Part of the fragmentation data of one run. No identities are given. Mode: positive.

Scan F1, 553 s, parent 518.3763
249.0672	5
305.1284	23
306.1320	6
361.1914	100
362.1947	24
363.1963	4
417.2549	53
418.2561	12
451.3750	8
452.3753	2
473.3175	25
474.3206	11

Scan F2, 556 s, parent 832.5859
86.0971	9
146.9812	54
164.9906	6
184.0725	51
203.1819	4
207.9981	6
226.9505	7
341.3065	8
489.2334	5
627.5342	21
628.5377	7
649.5176	76
650.5214	35
651.5287	14
652.5411	4
652.6037	9
653.6040	4
773.5110	68
774.5122	38
775.5222	13
776.5911	12
832.5859	100

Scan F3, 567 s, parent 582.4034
184.0741	3
226.9509	4
252.8795	3
580.5910	3
582.4036	100

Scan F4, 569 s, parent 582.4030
158.9651	3
184.8863	3
226.9496	5
582.4041	100

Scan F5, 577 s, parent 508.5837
506.5726	11
508.5818	100

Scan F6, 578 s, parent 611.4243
104.1051	13
184.0726	24
184.8890	3
200.9482	8
281.2949	12
282.2786	31
283.2769	8
299.3044	16
300.3084	3
309.3262	9
310.3105	36
311.3121	5
327.3365	18
328.3343	5
565.5676	15
566.5699	10
608.4639	10
611.4261	100

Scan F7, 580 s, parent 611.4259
104.1076	4
184.0717	18
200.9528	7
281.2936	7
282.2779	25
283.2761	10
299.3037	11
300.3074	3
309.3247	8
310.3122	24
311.3087	6
327.3390	14
565.5688	10
566.5821	3
608.4685	5
609.3911	2
609.4670	2
611.4261	100

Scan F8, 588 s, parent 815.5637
86.1005	2
117.0913	2
120.9667	3
184.0720	100
185.0751	8
207.9939	2
226.9508	4
265.9584	2
447.2957	3
627.5309	4
629.5460	3
673.5291	3
674.5370	2
771.5210	2
812.5202	6
812.5930	3
813.5279	5
815.5625	87

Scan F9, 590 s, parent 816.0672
184.0718	94
185.0764	9
186.0781	3
207.9973	5
226.9528	7
341.3031	5
627.5341	7
673.5192	5
674.5241	3
759.4622	3
812.5176	4
812.5977	5
813.5201	4
813.6198	3
814.0831	3
814.5073	5
816.0649	100

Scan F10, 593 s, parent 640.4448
145.0971	3
226.9512	3
255.2314	2
265.9595	2
283.2639	5
311.2930	4
638.7651	2
640.4477	100

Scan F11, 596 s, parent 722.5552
158.9607	3
184.0740	8
216.9216	3
226.9519	8
243.9379	2
578.5181	2
719.4948	4
719.9911	3
720.4957	2
722.5558	100

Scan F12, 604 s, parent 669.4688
90.9773	8
129.9857	3
158.9633	14
216.9199	3
226.9505	33
265.9605	3
283.2652	20
284.2694	3
311.2927	19
312.2978	4
622.0339	8
667.9337	3
669.4675	100

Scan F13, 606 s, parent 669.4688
90.9772	6
129.9871	2
158.9645	13
226.9487	26
265.9600	3
283.2617	17
284.2632	2
311.2933	14
312.2960	3
622.0372	3
649.1091	2
667.7692	2
669.4672	100

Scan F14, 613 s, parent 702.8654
90.9779	6
129.9865	10
158.9636	26
184.0739	6
197.9731	6
226.9495	100
227.9541	6
265.9629	13
294.9418	8
362.9333	12
430.9136	7
699.4939	6
699.7857	5
700.4956	5

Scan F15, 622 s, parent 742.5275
184.0708	4
226.9501	19
255.2299	39
256.2328	6
264.2685	4
265.9609	11
283.2039	4
283.2617	100
284.2665	19
311.2925	32
312.2926	15
340.3195	34
341.3284	8
352.2790	3
368.3554	11
380.3106	6
401.9359	3
408.3419	5
599.5005	7
600.5045	5
618.5380	11
742.5278	72

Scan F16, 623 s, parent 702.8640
90.9778	11
129.9859	4
158.9630	24
226.9501	100
227.9534	5
265.9630	6
294.9383	8
362.9220	13
430.9161	4
698.9887	6
699.4079	15
699.4968	26
699.9913	11
700.4221	8
700.5295	5

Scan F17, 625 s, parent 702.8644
90.9782	6
129.9856	3
158.9636	19
226.9499	100
265.9629	6
294.9362	4
362.9258	13
430.9120	4
698.9939	4
699.4235	5
699.4965	7
699.9932	7
700.4034	4

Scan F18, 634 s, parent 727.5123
158.9635	11
216.9203	4
226.9515	9
648.5549	16
649.5540	8
725.5182	4
727.5126	100

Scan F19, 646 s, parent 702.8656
90.9768	6
129.9870	4
158.9629	21
197.9706	4
226.9503	100
227.9489	2
228.9525	2
265.9614	6
294.9382	6
362.9239	11
430.9113	5
677.4609	3
677.7935	2
678.1277	2

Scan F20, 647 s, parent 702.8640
90.9773	7
129.9886	3
158.9640	30
226.9506	100
265.9600	9
294.9385	3
362.9251	13
430.9138	4
677.4584	4
677.7911	4

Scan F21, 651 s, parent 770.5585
90.9786	8
158.9629	20
226.9498	98
265.9597	10
283.2618	83
284.2645	14
285.2681	5
294.9382	6
311.2933	83
312.2975	18
313.3051	5
340.3199	32
362.9259	32
368.3513	25
369.3576	8
380.3091	5
408.3433	11
430.9102	11
498.8995	5
646.5715	9
647.5743	6
770.5597	100

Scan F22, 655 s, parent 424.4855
158.9673	4
200.2020	4
218.9211	3
228.2335	4
424.4877	100

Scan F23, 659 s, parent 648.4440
90.9776	8
129.9878	8
158.9643	7
200.9534	6
218.9212	4
226.9492	26
242.9226	7
243.9385	9
265.9609	6
648.4438	100

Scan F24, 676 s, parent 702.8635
90.9768	7
129.9867	3
158.9631	31
226.9510	100
227.9538	4
265.9598	3
294.9376	6
362.9247	14
430.9112	4

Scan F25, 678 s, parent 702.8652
90.9765	5
158.9635	21
226.9504	100
227.9533	6
265.9583	4
294.9366	5
362.9264	13
430.9133	7
495.2669	6
551.3266	7
607.3935	7
663.4538	4

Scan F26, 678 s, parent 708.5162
90.9775	4
158.9645	3
197.9739	3
226.9476	6
265.9650	10
439.1992	12
440.2046	5
495.2662	74
496.2678	18
497.2800	5
551.3292	90
552.3334	36
553.3372	6
607.3934	100
608.3975	37
609.4014	9
610.3979	3
663.3605	5
663.4544	100
664.4601	49
665.4557	11
708.5117	3

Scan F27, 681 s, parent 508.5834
129.9867	15
508.5783	100

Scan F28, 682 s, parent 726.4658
685.4374	100
686.4414	45
687.4434	10

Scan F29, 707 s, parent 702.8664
90.9760	10
158.9636	27
226.9507	100
227.9526	4
265.9619	4
294.9381	5
362.9235	15
430.9143	5

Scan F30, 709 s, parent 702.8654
90.9767	9
129.9895	2
158.9631	23
226.9505	100
265.9634	5
294.9401	5
362.9244	12
430.9109	7

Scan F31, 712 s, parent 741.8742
90.9763	14
129.9870	14
158.9642	15
197.9741	10
200.9514	10
226.9505	96
265.9621	100
266.9661	9
294.9310	4
362.9263	13
401.9359	15
469.9187	7
599.5014	16
600.5077	8

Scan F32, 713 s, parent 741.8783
90.9764	12
129.9877	29
158.9635	28
197.9745	9
200.9498	5
226.9498	85
228.9551	4
265.9611	100
266.9625	9
294.9376	7
313.2719	7
333.9518	6
362.9271	13
401.9352	13
430.9134	10
469.9239	9
599.4144	4
599.4457	5
599.5084	19
600.5087	9

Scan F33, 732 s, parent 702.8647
90.9771	6
158.9632	21
184.0720	3
226.9505	100
227.9532	4
294.9388	6
362.9271	15
430.9146	6

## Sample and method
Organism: Mus musculus
Mass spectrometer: impact
Preparation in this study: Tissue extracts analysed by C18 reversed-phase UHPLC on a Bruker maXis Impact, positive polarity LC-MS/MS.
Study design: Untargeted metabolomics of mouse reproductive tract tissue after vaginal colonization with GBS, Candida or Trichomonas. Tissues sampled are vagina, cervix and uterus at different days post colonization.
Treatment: Candida colonization
Method: C18 RP-UHPLC positive maXis Impact
Material: cervix
Tags: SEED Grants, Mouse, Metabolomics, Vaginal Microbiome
